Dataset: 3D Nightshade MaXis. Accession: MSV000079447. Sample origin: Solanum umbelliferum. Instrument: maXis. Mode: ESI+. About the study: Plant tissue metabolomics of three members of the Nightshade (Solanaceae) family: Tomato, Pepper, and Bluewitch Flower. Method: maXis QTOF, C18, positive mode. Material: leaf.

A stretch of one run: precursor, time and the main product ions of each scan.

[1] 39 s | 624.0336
289.9453(20),331.9521(24),
351.9571(25),353.9524(22),
393.9695(52),413.9770(30),
415.9760(33),455.9834(41),
475.9955(63),477.9869(81),
540.0051(147),541.0113(26),
558.0158(49),622.0299(999),
624.0397(27)

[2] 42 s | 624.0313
289.9450(27),291.9382(21),
309.9526(25),311.9473(21),
351.9582(34),393.9672(51),
413.9747(35),415.9660(26),
455.9882(31),475.9945(39),
477.9896(47),540.0063(171),
558.0150(51),622.0289(999),
624.0327(34)

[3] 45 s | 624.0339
289.9444(24),351.9619(29),
393.9686(33),413.9754(21),
415.9745(36),455.9881(36),
475.9959(53),477.9871(91),
540.0052(173),541.0076(31),
558.0160(52),622.0302(999),
624.0308(38)

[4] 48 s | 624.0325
289.9425(22),331.9531(32),
351.9572(27),393.9706(39),
413.9763(33),415.9749(25),
455.9870(59),475.9922(40),
477.9898(61),540.0048(161),
558.0168(57),622.0284(999),
624.0339(36)

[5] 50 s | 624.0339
289.9450(22),331.9505(25),
333.9515(20),351.9595(22),
353.9490(20),393.9671(64),
413.9787(41),415.9720(36),
455.9878(31),475.9915(49),
477.9890(85),495.9936(22),
540.0055(168),541.0051(46),
558.0129(41),622.0295(999),
624.0316(36)

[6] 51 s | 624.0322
269.9364(23),289.9419(29),
351.9618(21),393.9696(39),
413.9770(22),415.9720(29),
455.9859(44),457.9781(27),
475.9903(25),477.9862(67),
540.0042(162),541.0045(32),
558.0153(70),622.0289(999),
624.0331(32)

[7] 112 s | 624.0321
331.9518(37),351.9601(33),
393.9695(47),413.9743(41),
415.9733(23),455.9868(35),
475.9922(43),477.9854(61),
540.0059(149),541.0151(21),
558.0121(62),622.0291(999),
624.0339(24)

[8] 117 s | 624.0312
243.9377(26),290.9258(21),
351.9575(22),393.9663(44),
413.9731(21),415.9738(37),
455.9886(48),475.9920(61),
477.9894(55),540.0051(144),
558.0162(58),622.0289(999),
624.0321(40)

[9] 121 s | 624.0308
289.9456(25),291.9406(24),
333.9520(24),393.9701(56),
413.9764(46),415.9731(24),
455.9873(24),475.9932(67),
477.9884(92),540.0040(206),
541.0141(28),558.0146(85),
622.0291(999),624.0276(29)

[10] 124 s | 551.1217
117.0319(52),135.0435(69),
145.0269(86),163.0387(999),
164.0433(128),231.0183(75),
255.0178(56),273.0271(54),
323.0383(46),367.0291(29),
374.0762(61),377.0752(35),
387.0623(76),393.0485(62),
405.0685(71),411.0579(146),
429.0707(165),430.0732(33)

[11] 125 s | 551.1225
135.0444(51),145.0268(66),
163.0388(999),164.0415(142),
213.0062(47),231.0173(57),
249.0269(45),273.0288(36),
341.0568(41),369.0414(33),
374.0760(48),387.0631(51),
393.0471(97),405.0677(56),
411.0591(154),412.0594(41),
429.0680(127),430.0729(54)

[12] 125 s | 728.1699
135.0455(52),145.0275(50),
163.0385(793),164.0414(144),
165.0435(33),197.0405(31),
215.0518(78),341.0531(30),
359.0698(38),374.0775(88),
377.0838(999),378.0853(115),
393.0518(44),411.0566(117),
423.0737(54),429.0708(77),
567.1016(55),585.1104(90)

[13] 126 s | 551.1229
135.0415(61),145.0264(55),
163.0385(999),164.0437(108),
361.0414(54),374.0694(66),
411.0587(186),412.0650(53),
423.0846(51),429.0685(150)

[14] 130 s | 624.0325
311.9480(23),331.9539(26),
351.9636(23),371.9679(25),
393.9691(36),413.9770(29),
415.9693(46),455.9864(43),
475.9957(26),477.9879(59),
493.9948(20),540.0045(113),
541.0090(20),558.0182(59),
559.0164(23),622.0300(999),
624.0352(28)

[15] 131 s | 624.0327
289.9442(21),331.9531(31),
351.9583(23),353.9539(21),
393.9672(31),413.9757(44),
415.9717(29),455.9843(57),
475.9971(27),477.9917(83),
540.0058(190),541.0070(27),
558.0146(53),622.0287(999),
624.0330(35)

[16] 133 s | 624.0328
125.9942(20),290.9279(23),
331.9506(24),351.9571(27),
353.9576(27),373.9627(24),
393.9700(58),395.9688(28),
413.9801(22),415.9731(25),
455.9844(30),475.9937(50),
477.9885(49),540.0056(180),
541.0042(40),558.0132(74),
622.0292(999),624.0327(28)

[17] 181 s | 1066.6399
114.0916(32),251.1787(22),
376.2866(22),394.3072(24),
410.3079(51),411.3162(22),
412.3148(28),428.3124(27),
430.3294(21),864.4698(43),
865.4780(39),882.4808(71),
883.4781(24),884.4973(999),
885.4139(24),885.5013(457),
886.5052(166),887.5073(50)

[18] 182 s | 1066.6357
394.3080(53),428.3172(57),
864.4558(83),882.4807(91),
884.4958(999),885.5008(385),
886.4993(207)

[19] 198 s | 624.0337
331.9499(25),353.9550(22),
393.9694(40),413.9794(28),
415.9687(30),455.9869(47),
475.9923(61),477.9871(55),
534.7783(31),540.0046(130),
541.0057(23),558.0197(50),
622.0283(999),624.0350(30)

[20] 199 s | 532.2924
109.0994(91),127.0373(130),
129.0539(130),145.0510(105),
163.0619(108),253.1969(100),
414.3350(999),415.3377(248),
463.2076(151),463.7042(243),
509.1531(79),525.7646(254),
526.2632(79),526.7668(96)

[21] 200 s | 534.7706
109.1002(43),124.1094(51),
129.0554(43),145.0498(85),
253.1954(56),396.3225(46),
414.3362(354),415.3403(123),
453.7351(40),461.7512(79),
463.2014(69),525.7654(88),
526.2607(49),534.7706(999)

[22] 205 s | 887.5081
114.0916(31),126.1278(44),
129.0553(87),145.0501(33),
147.0657(58),147.1170(36),
157.1013(54),253.1956(211),
254.1992(56),271.2059(65),
396.3260(33),414.3365(50),
866.4898(110),867.4938(90),
868.4987(27),884.5037(999),
885.5060(957),887.5085(92)

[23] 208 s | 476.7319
143.0008(109),185.0103(222),
201.0062(180),219.0188(280),
237.0283(126),271.2057(130),
316.6783(428),317.1768(393),
325.6833(693),326.1852(200),
326.6812(115),330.6724(205),
350.6911(126),403.7029(115),
414.3357(999),415.3390(208),
423.7229(141),476.7326(243)

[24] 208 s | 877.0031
129.0556(111),157.1006(83),
159.1155(54),253.1947(195),
254.1959(57),271.2076(51),
396.3255(41),414.3357(92),
850.4981(117),852.4995(40),
866.4896(70),867.4848(42),
868.5035(999),869.5051(557),
870.5043(181),871.5127(40),
872.5192(50),873.5179(100)

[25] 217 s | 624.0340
269.9370(22),289.9435(26),
351.9630(23),393.9731(30),
413.9738(42),415.9736(36),
455.9892(34),457.9801(26),
475.9915(38),477.9880(96),
540.0073(167),541.0085(43),
558.0158(55),622.0291(999),
624.0367(32)

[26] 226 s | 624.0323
269.9336(23),331.9566(65),
393.9711(55),395.9672(23),
413.9755(35),415.9683(35),
455.9838(74),457.9811(33),
475.9937(51),477.9885(64),
540.0056(169),541.0087(42),
558.0161(52),559.0164(26),
622.0286(999),624.0309(26)

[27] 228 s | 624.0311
289.9450(21),311.9453(22),
393.9677(50),413.9795(47),
415.9693(25),455.9868(29),
475.9940(25),477.9880(51),
540.0076(137),541.0051(38),
558.0138(44),622.0281(999),
624.0343(33)

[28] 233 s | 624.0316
329.9576(29),331.9561(38),
351.9564(21),373.9632(28),
391.9777(21),393.9697(32),
413.9777(24),415.9723(45),
455.9884(21),457.9841(29),
475.9945(36),477.9892(69),
540.0057(160),541.0078(21),
558.0191(53),622.0289(999),
624.0394(32)

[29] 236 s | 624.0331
331.9546(22),352.9394(22),
393.9709(45),413.9792(32),
455.9858(37),457.9843(25),
475.9914(55),477.9871(76),
540.0040(145),558.0121(60),
622.0289(999),624.0271(30)

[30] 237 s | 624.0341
186.9635(21),289.9486(22),
331.9524(27),393.9702(46),
413.9746(32),415.9716(37),
455.9852(23),475.9914(36),
477.9910(79),540.0060(154),
558.0157(52),622.0295(999)

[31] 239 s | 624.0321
185.9521(21),245.9373(24),
289.9414(35),290.9238(22),
309.9497(22),331.9491(57),
351.9602(29),393.9700(41),
413.9767(39),415.9737(21),
455.9891(45),475.9944(57),
477.9890(91),540.0048(170),
541.0094(47),558.0151(72),
622.0295(999),624.0349(59)

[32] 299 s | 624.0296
331.9514(23),351.9578(41),
393.9695(40),395.9689(32),
413.9745(34),415.9700(27),
455.9861(79),475.9967(61),
477.9892(82),540.0037(176),
558.0134(72),622.0289(999),
624.0349(21)

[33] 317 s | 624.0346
289.9457(25),290.9286(21),
311.9466(20),353.9538(23),
413.9750(32),415.9686(32),
455.9891(33),475.9927(49),
477.9878(65),540.0060(181),
541.0041(21),558.0115(54),
622.0282(999),624.0313(36)

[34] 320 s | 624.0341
125.9914(21),331.9546(37),
333.9491(29),393.9714(35),
413.9779(21),415.9783(27),
455.9873(22),457.9862(31),
475.9928(59),477.9857(55),
540.0048(150),541.0057(54),
558.0161(61),559.0256(33),
622.0303(999),624.0364(22)

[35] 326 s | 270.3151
158.1916(116),270.3152(999)

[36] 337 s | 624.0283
289.9438(21),331.9564(29),
351.9576(22),393.9712(43),
413.9777(38),415.9670(34),
435.9740(22),455.9880(37),
457.9828(25),475.9956(47),
477.9895(49),540.0037(144),
541.0063(26),558.0183(85),
622.0295(999),624.0328(33)

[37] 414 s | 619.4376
415.9730(272),455.9844(232),
477.9911(302),540.0042(999),
558.0145(348),602.0287(216)

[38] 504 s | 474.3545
250.1056(43),362.2288(233),
471.3643(47),474.3548(999)

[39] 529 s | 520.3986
190.1212(86),191.1078(93),
192.1121(72),208.1308(82),
209.1176(64),219.1067(54),
232.1333(75),233.1376(56),
250.1432(999),251.1466(135),
278.1389(157),279.1413(71),
296.1473(244),408.2741(127),
520.3994(559)

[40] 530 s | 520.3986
149.0959(84),163.1102(42),
181.1244(27),188.1065(29),
190.1218(43),191.1059(186),
209.1161(38),232.1328(164),
233.1354(26),250.1432(999),
251.1460(216),278.1389(261),
279.1412(67),296.1488(209),
297.1523(51),408.2726(162),
409.2744(55),520.3976(626)
